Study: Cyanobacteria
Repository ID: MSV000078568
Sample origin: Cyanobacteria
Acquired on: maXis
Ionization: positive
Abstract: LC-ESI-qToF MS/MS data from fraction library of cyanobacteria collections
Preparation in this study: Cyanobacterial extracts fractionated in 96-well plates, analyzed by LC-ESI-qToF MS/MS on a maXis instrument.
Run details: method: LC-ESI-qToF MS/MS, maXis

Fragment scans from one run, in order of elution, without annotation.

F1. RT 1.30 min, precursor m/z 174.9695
97.996:48 98.994:13 106.966:9 107.000:100 107.999:8 108.996:9 116.006:64 117.003:9 118.963:8 125.010:21 128.017:8 136.906:9 137.001:71 137.999:17 138.952:17 142.949:8 146.008:69 147.007:8 156.960:22 158.084:9 164.949:9 174.971:13

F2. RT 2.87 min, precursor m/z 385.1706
135.083:8 136.974:12 139.035:7 146.898:8 161.104:9 188.099:7 190.120:91 191.123:17 265.102:7 275.026:7 276.123:7 283.125:7 284.084:8 286.848:7 287.103:53 288.107:10 303.205:8 309.104:11 327.965:7 347.187:8 382.768:8 385.176:100

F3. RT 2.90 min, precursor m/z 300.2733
123.121:4 140.144:10 148.046:5 151.079:4 155.011:4 166.125:6 167.125:4 209.139:4 223.116:4 223.941:4 239.238:4 257.245:7 258.955:4 263.729:5 265.091:5 275.209:4 281.161:4 281.249:4 288.080:4 298.211:6 298.315:6 300.278:100

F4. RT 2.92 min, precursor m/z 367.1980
91.054:51 95.084:58 106.073:57 119.080:51 161.974:62 163.029:65 163.078:58 169.139:49 171.086:62 219.033:52 225.107:51 231.867:49 245.088:49 290.222:73 303.201:100 304.209:89 339.095:52 343.032:54 348.230:63 364.856:57 365.152:54 365.199:85

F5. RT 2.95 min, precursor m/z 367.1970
96.063:25 107.090:26 110.940:26 162.090:30 176.107:49 185.116:53 187.033:26 193.000:25 193.147:25 196.037:26 223.176:24 249.106:26 275.176:32 281.120:32 285.175:26 289.189:34 303.203:100 304.207:32 328.001:24 344.072:24 350.263:36 365.190:60

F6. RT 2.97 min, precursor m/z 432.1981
116.105:5 135.081:7 153.094:5 216.071:5 234.082:9 281.225:4 315.154:5 317.105:5 332.154:100 333.158:19 334.132:39 335.139:5 352.179:4

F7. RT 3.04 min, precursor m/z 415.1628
107.086:36 120.086:34 166.128:35 168.137:34 171.039:46 179.117:36 183.145:34 219.094:35 252.160:64 281.222:48 301.064:38 303.205:100 304.207:85 316.163:43 330.688:37 333.682:37 350.232:68 351.244:50 352.279:36 380.183:53 396.233:45 413.190:51

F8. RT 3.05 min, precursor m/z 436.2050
106.075:49 136.080:50 150.978:51 160.950:48 176.031:58 191.034:48 201.023:51 201.096:46 218.150:52 223.134:54 226.090:47 231.107:53 246.118:50 282.108:59 288.141:49 333.154:53 336.125:49 347.184:50 353.106:48 372.211:84 376.177:49 393.145:100

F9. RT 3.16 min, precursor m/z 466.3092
158.082:5 209.133:6 227.144:6 319.241:9 337.252:27 338.258:5 412.285:100 413.289:31 414.292:6 430.294:74 431.297:23 432.295:4 448.305:20 449.307:8 466.316:11

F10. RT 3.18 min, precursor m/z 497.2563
109.045:7 149.062:8 176.104:12 177.108:10 182.797:5 218.150:13 219.156:6 232.166:9 252.029:6 269.126:6 303.208:9 335.180:5 352.103:7 385.177:6 397.211:100 397.862:6 398.221:18 399.207:8 413.191:8 459.351:5 481.089:6 497.253:13

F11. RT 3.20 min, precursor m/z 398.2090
135.079:45 151.075:36 152.113:44 164.106:40 165.061:52 166.142:45 168.132:48 176.103:100 184.056:39 191.108:37 198.085:39 201.085:44 204.082:37 249.102:38 291.111:46 293.104:38 295.166:38 313.198:38 334.030:40 355.199:46 363.230:44 396.189:37

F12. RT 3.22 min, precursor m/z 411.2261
109.099:20 111.083:25 117.071:25 149.138:22 183.151:62 190.116:30 223.182:20 233.145:20 237.002:20 279.207:20 281.221:47 294.104:22 298.056:23 303.204:100 303.243:22 307.166:24 314.221:20 350.236:20 352.190:32 376.154:22 409.218:33 411.230:26
